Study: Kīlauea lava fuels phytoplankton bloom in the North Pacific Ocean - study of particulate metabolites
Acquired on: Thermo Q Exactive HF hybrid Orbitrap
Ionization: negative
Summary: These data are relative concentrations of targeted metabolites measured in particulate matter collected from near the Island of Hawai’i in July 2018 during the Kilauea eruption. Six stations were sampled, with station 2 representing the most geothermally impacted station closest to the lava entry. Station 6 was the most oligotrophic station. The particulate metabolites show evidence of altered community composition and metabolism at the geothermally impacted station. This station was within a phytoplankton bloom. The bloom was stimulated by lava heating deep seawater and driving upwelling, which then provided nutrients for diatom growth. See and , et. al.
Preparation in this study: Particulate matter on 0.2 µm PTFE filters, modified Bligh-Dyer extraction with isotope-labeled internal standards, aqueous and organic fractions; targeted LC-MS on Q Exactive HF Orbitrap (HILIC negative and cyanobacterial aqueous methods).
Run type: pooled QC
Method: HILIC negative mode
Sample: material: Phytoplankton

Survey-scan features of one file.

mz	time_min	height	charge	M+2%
102.988	21.20	2.7e5	-	-
68.013	21.20	1.9e5	-	-
234.947	21.20	8.8e4	-	-
324.855	21.20	7.8e4	-	-
114.935	21.21	3.5e5	-	-
164.939	21.21	2.8e5	-	-
188.954	21.21	1.7e5	-	-
61.115	21.23	3.3e5	-	-
60.967	21.23	2.9e5	-	-
92.024	21.23	1.1e5	-	-
81.045	21.23	9.5e4	-	-
138.914	21.23	5.7e4	-	-
107.933	21.24	1.1e5	-	-
284.381	21.24	8.2e4	-	-
195.919	21.24	7.1e4	-	-
290.867	21.26	7.6e4	-	-
132.983	21.28	3.4e5	-	-
129.055	21.31	9.2e4	-	-
165.019	21.31	8.1e4	-	-
60.947	21.32	1.5e5	-	-
61.036	21.32	1.3e5	-	-
240.871	21.32	8.7e4	-	-
143.915	21.32	8.6e4	-	-
238.870	21.36	6.7e4	-	-
118.040	21.36	6.3e4	-	-
174.941	21.37	7.7e4	-	-
111.019	21.37	6.9e4	-	-
303.877	21.39	1.1e5	-	-
132.867	21.40	6.6e4	-	-
362.852	21.40	5.3e4	-	-
60.974	21.42	1.1e5	-	-
256.891	21.43	2.1e5	-	-
253.903	21.43	1.7e5	-	-
227.740	21.43	1.3e5	-	-
114.935	21.45	3.2e5	-	-
60.957	21.45	2.3e5	-	-
61.003	21.45	1.2e5	-	-
244.904	21.45	1.2e5	-	-
261.891	21.45	9.7e4	-	-
61.027	21.47	2.0e5	-	-
286.889	21.47	1.0e5	-	-
118.965	21.48	2.9e5	-	-
60.967	21.48	2.6e5	-	-
348.870	21.48	2.4e5	-	-
280.906	21.50	1.6e5	-	-
200.912	21.50	9.8e4	-	-
